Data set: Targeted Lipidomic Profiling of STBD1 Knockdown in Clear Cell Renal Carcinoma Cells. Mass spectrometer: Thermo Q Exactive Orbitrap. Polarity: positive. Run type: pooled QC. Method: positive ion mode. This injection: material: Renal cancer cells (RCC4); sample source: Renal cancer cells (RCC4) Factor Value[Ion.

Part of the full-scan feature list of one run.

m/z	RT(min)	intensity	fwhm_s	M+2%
878.6417	1.55	7.5e4	11	-
441.3315	1.55	6.7e4	14	-
485.3568	1.55	5.9e4	19	-
1067.2947	1.55	3.9e4	13	-
336.2297	1.55	3.7e4	13	-
256.2633	1.57	4.6e5	14	-
498.4003	1.57	2.9e5	9	-
546.4005	1.57	2.2e5	11	-
556.3039	1.57	9.5e4	8	-
506.4418	1.57	6.1e4	6	-
463.3430	1.57	6.0e4	10	-
506.2882	1.57	4.7e4	6	-
1062.3393	1.57	4.5e4	14	-
493.2931	1.57	4.0e4	8	-
462.4154	1.60	3.5e5	9	-
326.3781	1.60	7.0e4	8	-
357.2612	1.60	4.1e4	6	-
282.2791	1.62	6.2e5	9	-
454.3741	1.62	2.3e5	9	-
790.5892	1.62	2.1e5	13	-
502.3741	1.62	1.9e5	9	-
820.5994	1.62	1.0e5	9	-
316.2847	1.62	8.8e4	17	-
515.3841	1.62	7.5e4	9	-
864.6258	1.62	6.8e4	11	-
469.3933	1.62	6.0e4	11	-
338.2666	1.62	5.2e4	8	-
504.3079	1.62	5.0e4	8	-
454.2323	1.62	4.6e4	19	-
440.3712	1.65	7.8e5	8	-
702.5364	1.65	5.0e5	11	12
746.5627	1.65	3.4e5	11	14
732.5467	1.65	2.3e5	9	-
439.2132	1.65	1.5e5	38	-
458.3478	1.65	1.4e5	8	-
410.3476	1.65	1.4e5	8	-
412.3189	1.65	1.1e5	6	-
546.3559	1.65	1.1e5	11	-
318.3152	1.65	8.8e4	8	-
714.4942	1.65	5.4e4	9	-
540.4475	1.65	5.0e4	14	-
508.3405	1.65	4.7e4	11	-
527.2619	1.65	4.7e4	8	-
393.3211	1.65	4.1e4	5	-
293.2108	1.65	3.7e4	28	-
658.5101	1.67	6.6e5	11	-
398.2325	1.67	4.4e5	8	-
424.3632	1.67	1.9e5	13	-
420.2140	1.67	1.8e5	8	-
776.5730	1.67	1.4e5	9	-
349.2945	1.67	1.1e5	8	-
293.6440	1.67	1.1e5	6	-
368.2196	1.67	9.0e4	9	-
652.4177	1.67	8.2e4	17	-
352.2459	1.67	7.0e4	13	-
692.4494	1.67	7.0e4	11	-
436.1886	1.67	6.2e4	8	-
607.4580	1.67	5.7e4	9	-
619.4443	1.67	5.4e4	11	-
511.2882	1.67	5.1e4	11	-
278.8931	1.67	4.9e4	9	-
250.1778	1.67	4.9e4	30	-
558.4028	1.67	4.0e4	11	-
395.4056	1.67	4.0e4	8	-
385.2928	1.67	3.9e4	6	-
614.4840	1.70	8.7e5	11	7
352.3188	1.70	3.8e5	11	-
488.4311	1.70	2.7e5	9	-
688.5206	1.70	2.6e5	11	-
386.3989	1.70	2.4e5	9	-
670.4676	1.70	2.2e5	11	-
374.3433	1.70	1.6e5	8	-
720.3015	1.70	1.4e5	11	-
741.2303	1.70	1.3e5	11	-
470.2513	1.70	9.0e4	8	-
314.2687	1.70	5.9e4	25	-
663.4540	1.70	5.6e4	27	-
370.2950	1.70	5.0e4	6	-
252.2036	1.70	4.5e4	11	-
499.3519	1.70	4.5e4	9	-
466.3867	1.73	4.6e5	9	-
644.4944	1.73	3.4e5	11	-
330.3201	1.73	2.5e5	8	-
454.2775	1.73	1.2e5	8	-
610.3719	1.73	9.6e4	6	-
726.2602	1.73	8.3e4	17	-
510.4130	1.73	6.0e4	6	-
339.3451	1.73	4.3e4	14	-
220.9343	1.73	4.2e4	14	-
523.2460	1.75	6.3e5	8	-
507.2718	1.75	4.7e5	9	-
529.3290	1.75	1.5e5	6	-
524.3349	1.75	1.2e5	8	-
300.3259	1.75	1.1e5	6	-
586.4107	1.75	6.4e4	8	-
532.3035	1.75	6.1e4	9	-
319.2840	1.75	5.7e4	9	-
422.3603	1.78	6.8e5	9	-
600.4677	1.78	4.0e5	9	-
390.3574	1.78	3.3e5	9	-
502.3163	1.78	3.2e5	9	-
378.3340	1.78	1.9e5	8	-
530.3486	1.78	1.3e5	11	-
303.3088	1.78	1.2e5	12	-
544.3623	1.78	1.2e5	8	-
742.2336	1.78	8.6e4	16	-
400.3423	1.81	8.4e5	11	-
556.4422	1.81	4.3e5	9	-
501.0864	1.81	1.8e5	8	-
281.0509	1.81	9.5e4	9	-
580.3605	1.81	6.3e4	19	-
316.3090	1.83	7.5e5	9	-
518.3218	1.83	6.0e5	8	-
576.3331	1.83	4.3e5	11	-
371.1012	1.83	3.8e5	8	-
512.4159	1.83	3.6e5	11	-
562.3163	1.83	3.6e5	11	-
297.0822	1.83	3.2e5	9	-
463.1303	1.83	3.1e5	9	32
445.1200	1.83	3.1e5	9	-
485.1124	1.83	2.6e5	8	24
402.3576	1.83	1.3e5	9	-
314.3415	1.83	9.0e4	6	-
816.5765	1.83	8.8e4	6	-
356.3160	1.83	7.2e4	9	-
340.2268	1.83	7.0e4	6	-
299.0791	1.83	6.8e4	8	-
533.4897	1.83	6.0e4	6	-
1079.7733	1.86	8.0e5	8	-
397.2008	1.86	8.0e5	9	-
604.3634	1.86	8.0e5	9	8
590.3489	1.86	6.3e5	9	-
480.3085	1.86	5.0e5	16	-
544.3373	1.86	4.8e5	9	-
575.3114	1.86	4.4e5	11	-
553.2563	1.86	3.3e5	9	-
569.2302	1.86	3.2e5	9	-
263.1275	1.86	2.4e5	9	-
223.0634	1.86	2.4e5	9	-
550.3506	1.86	2.3e5	9	-
867.5975	1.86	2.2e5	6	-
566.3488	1.86	1.9e5	8	-
511.3889	1.86	1.8e5	8	-
917.2985	1.86	1.8e5	14	-
307.1173	1.86	1.7e5	9	-
454.2929	1.86	1.7e5	9	-
609.3400	1.86	1.7e5	8	-
671.3386	1.86	1.7e5	9	-
339.2892	1.86	1.5e5	8	-
631.6111	1.86	1.4e5	9	-
421.3521	1.86	1.2e5	12	-
687.3558	1.86	1.1e5	9	-
560.3112	1.86	9.9e4	9	-
527.5351	1.86	9.4e4	6	-
235.1479	1.86	9.2e4	8	-
594.3763	1.86	8.5e4	9	-
255.1951	1.86	6.8e4	19	-
494.1731	1.86	6.4e4	6	-
470.3498	1.86	6.3e4	9	-
395.3556	1.86	6.1e4	14	-
636.4787	1.86	5.5e4	14	-
550.3751	1.88	8.4e5	8	-
426.3575	1.88	5.7e5	9	-
438.3789	1.88	5.4e5	11	-
589.3275	1.88	4.6e5	11	-
529.3574	1.88	3.8e5	8	-
270.3152	1.88	3.6e5	9	-
468.3896	1.88	3.6e5	9	-
529.4326	1.88	3.3e5	8	-
411.1799	1.88	3.0e5	9	-
529.5294	1.88	2.8e5	9	-
256.2996	1.88	2.7e5	8	-
583.3244	1.88	2.3e5	13	-
933.2727	1.88	1.4e5	14	-
527.3873	1.88	1.3e5	8	-
912.3425	1.88	1.2e5	19	-
613.3521	1.88	1.1e5	8	-
341.3049	1.88	1.1e5	12	-
601.3346	1.88	9.5e4	11	-
628.4984	1.88	5.8e4	16	-
443.3348	1.88	5.7e4	14	-
283.1748	1.88	5.6e4	22	-
376.3185	1.91	5.2e5	9	-
312.3259	1.91	3.9e5	19	-
242.2839	1.91	3.4e5	8	-
636.4235	1.91	3.1e5	12	-
410.3240	1.91	2.9e5	8	-
336.3259	1.91	2.7e5	11	-
392.3133	1.91	2.1e5	11	-
725.2569	1.91	1.8e5	20	-
480.4636	1.91	1.6e5	14	-
392.2924	1.91	8.2e4	12	-
213.1118	1.91	4.8e4	14	-
509.3344	1.93	3.1e5	11	-
424.3631	1.93	2.7e5	9	-
486.3461	1.93	2.5e5	9	-
394.3525	1.93	1.9e5	14	-
676.3128	1.93	1.2e5	8	-
469.3414	1.93	9.9e4	9	-
918.3018	1.93	8.5e4	16	-
366.2978	1.93	8.3e4	6	-
388.3778	1.93	6.3e4	11	-
556.3399	1.93	4.7e4	12	-
475.2885	1.93	4.7e4	14	-
350.3263	1.93	4.7e4	11	-
348.2874	1.93	4.6e4	11	-
374.3028	1.96	5.3e5	9	-
508.3035	1.96	4.2e5	9	-
531.3159	1.96	2.1e5	8	-
370.3314	1.96	1.3e5	11	-
1110.3450	1.96	1.0e5	8	-
367.2840	1.96	8.6e4	6	-
296.3309	1.96	7.7e4	9	-
390.2763	1.96	6.4e4	11	-
502.2902	1.96	5.6e4	14	-
335.2944	1.96	4.5e4	14	-
233.1533	1.96	4.5e4	11	-
283.2628	1.96	3.7e4	20	-
352.3208	1.99	6.0e5	9	-
363.3103	1.99	1.5e5	9	-
526.3138	1.99	1.5e5	11	-
344.3520	1.99	1.5e5	11	-
372.3470	1.99	1.3e5	9	-
418.3679	1.99	1.2e5	8	-
380.3369	1.99	1.1e5	9	-
582.3772	1.99	9.8e4	9	-
540.4471	1.99	8.4e4	14	-
1109.3413	1.99	8.2e4	11	-
584.4738	1.99	7.2e4	17	-
1104.3865	1.99	6.9e4	11	-
283.1900	1.99	6.2e4	11	-
703.5387	1.99	5.6e4	9	-
476.3950	1.99	4.3e4	14	-
243.1225	1.99	3.6e4	13	-
1290.6312	2.01	5.3e5	6	27
977.4366	2.01	4.7e5	8	-
695.3588	2.01	4.4e5	11	-
1296.0892	2.01	3.4e5	8	-
680.3474	2.01	3.1e5	9	-
581.2423	2.01	3.0e5	8	-
1311.5608	2.01	2.9e5	8	32
480.3450	2.01	2.4e5	9	-
975.4598	2.01	1.9e5	5	-
1273.6041	2.01	1.7e5	6	-
666.4340	2.01	1.5e5	11	-
333.2995	2.01	1.5e5	9	-
620.9347	2.01	1.5e5	9	-
678.3315	2.01	1.5e5	8	-
1374.7249	2.01	1.3e5	8	-
672.0497	2.01	1.2e5	8	-
665.5003	2.01	1.1e5	13	-
1332.6743	2.01	1.1e5	6	-
1614.2357	2.01	9.7e4	6	-
584.3303	2.01	8.9e4	19	-
636.3435	2.01	8.5e4	11	-
385.2927	2.01	8.2e4	9	-
653.2904	2.01	8.0e4	8	-
496.4206	2.01	7.7e4	14	-
673.0935	2.01	7.4e4	8	-
621.9005	2.01	7.1e4	8	-
717.2450	2.01	5.8e4	6	-
569.4603	2.01	5.4e4	6	-
277.2158	2.01	4.6e4	12	-
358.3681	2.01	4.1e4	13	-
348.3260	2.04	3.0e5	8	-
727.2738	2.04	1.8e5	9	-
319.2841	2.04	1.4e5	6	-
795.2623	2.04	7.5e4	6	-
396.3582	2.04	6.2e4	9	-
360.3619	2.04	5.9e4	9	-
229.1433	2.04	4.6e4	51	-
526.4118	2.04	4.6e4	9	-
293.2108	2.04	4.6e4	11	-
502.3742	2.07	2.5e5	9	-
432.3684	2.07	9.3e4	11	-
452.3945	2.07	9.1e4	16	-
675.3883	2.07	8.9e4	6	-
521.3852	2.07	8.0e4	8	-
693.4207	2.07	6.9e4	8	-
316.2304	2.07	6.0e4	5	-
543.3979	2.07	5.8e4	8	-
370.3679	2.07	3.7e4	9	-
482.3609	2.09	7.6e5	8	-
328.3209	2.09	5.5e5	6	-
510.3559	2.09	1.2e5	13	-
566.3818	2.09	1.1e5	11	-
404.3158	2.09	7.5e4	8	-
429.4415	2.09	6.8e4	10	-
310.3103	2.09	6.0e4	6	-
473.4684	2.09	4.6e4	8	-
438.2983	2.12	8.9e5	10	-
327.3734	2.12	1.7e5	17	-
679.4181	2.12	6.2e4	10	-
506.3614	2.12	4.8e4	8	-
477.3592	2.15	7.3e4	8	-
695.3927	2.15	7.0e4	8	-
482.2623	2.15	5.5e4	7	-
460.2820	2.15	5.5e4	7	-
674.4641	2.15	4.6e4	8	-
499.8739	2.15	4.1e4	10	-
380.2775	2.15	3.7e4	8	-
936.6846	2.15	3.7e4	8	-
694.5217	2.17	7.3e4	17	-
556.3990	2.17	4.6e4	10	-
284.2950	2.20	2.6e5	10	-
508.3771	2.20	1.7e5	13	-
440.3147	2.20	1.3e5	10	-
553.2570	2.20	6.9e4	13	-
490.4474	2.20	6.9e4	8	-
455.3460	2.20	5.7e4	10	-
892.6580	2.20	5.2e4	10	-
569.2311	2.20	4.9e4	13	-
464.3145	2.23	1.7e5	12	-
351.3234	2.26	9.6e4	8	-
848.6321	2.26	8.5e4	12	13
446.4209	2.29	5.0e5	10	5
468.4034	2.29	1.3e5	10	-
650.4401	2.32	1.8e5	15	7
407.2559	2.32	1.7e5	8	-
804.6055	2.32	1.4e5	10	19
466.3302	2.32	4.3e4	10	-
424.3762	2.34	4.4e5	10	-
534.4523	2.34	2.8e5	8	-
323.3421	2.34	2.8e5	8	-
447.2483	2.34	2.4e5	10	-
760.5787	2.34	1.9e5	10	11
439.2135	2.34	1.6e5	39	-
299.2581	2.34	1.5e5	10	-
463.2226	2.34	5.8e4	8	-
425.1979	2.34	4.5e4	33	-
370.4045	2.37	1.6e5	10	-
352.1084	2.37	9.3e4	43	-
358.3496	2.37	6.5e4	8	-
501.4994	2.37	6.1e4	10	-
745.5559	2.37	4.3e4	15	-
698.5003	2.37	4.2e4	11	-
312.3625	2.40	6.0e5	10	-
453.2291	2.40	2.2e5	41	-
716.5525	2.40	2.0e5	10	12
380.3499	2.40	1.7e5	8	-
300.2898	2.40	1.4e5	10	-
676.4554	2.40	9.4e4	15	-
435.3948	2.40	8.1e4	8	-
475.3875	2.40	6.7e4	8	-
338.0926	2.40	4.8e4	45	-
649.1431	2.40	4.0e4	18	-
796.5896	2.40	3.8e4	16	-
307.3108	2.40	3.8e4	10	-
341.3528	2.42	2.3e5	10	-
672.5264	2.42	2.0e5	9	9
723.5424	2.42	1.3e5	16	-
306.2041	2.45	4.8e4	10	-
774.5756	2.45	4.2e4	16	-
490.4597	2.48	1.8e5	10	-
313.3577	2.48	1.8e5	19	-
355.3684	2.50	7.9e5	10	3
408.2933	2.50	6.1e5	8	3
628.5002	2.50	1.9e5	11	-
427.3035	2.50	1.4e5	10	-
430.2755	2.50	1.4e5	8	-
321.3265	2.50	9.0e4	10	-
418.3893	2.50	6.5e4	10	-
470.2153	2.50	4.0e4	7	-
395.4362	2.50	3.8e4	8	-
584.4739	2.53	1.9e5	10	6
546.3537	2.53	1.7e5	11	-
428.3737	2.53	1.5e5	11	-
326.3055	2.53	1.1e5	10	-
314.3417	2.56	6.9e5	10	3
346.3469	2.56	1.7e5	8	-
752.5635	2.56	1.6e5	18	-
559.1319	2.56	1.4e5	8	33
519.1396	2.56	7.6e4	10	31
575.1060	2.56	6.6e4	8	-
506.3805	2.56	5.0e4	10	-
825.6109	2.56	3.9e4	18	-
371.1015	2.58	7.8e5	10	16
376.3188	2.58	6.2e5	11	3
554.1767	2.58	4.8e5	10	32
354.3368	2.58	3.8e5	10	-
336.3261	2.58	2.3e5	10	-
392.2928	2.58	1.1e5	10	-
537.1499	2.58	1.0e5	10	25
223.0635	2.58	9.7e4	10	-
355.0699	2.58	8.9e4	10	18
484.3669	2.58	6.1e4	11	-
568.1924	2.58	5.6e4	10	35
399.3947	2.58	5.1e4	10	-
430.3901	2.58	4.8e4	10	-
563.3512	2.58	4.0e4	11	-
540.4477	2.61	1.7e5	10	-
550.3876	2.61	1.2e5	12	-
557.5623	2.61	7.2e4	12	-
398.3743	2.61	6.2e4	11	-
462.3537	2.61	4.0e4	10	-
482.3247	2.64	4.3e5	10	5
460.4001	2.64	6.2e4	8	-
504.3064	2.64	5.2e4	10	-
826.1126	2.64	4.3e4	18	-
526.2890	2.64	3.7e4	10	-
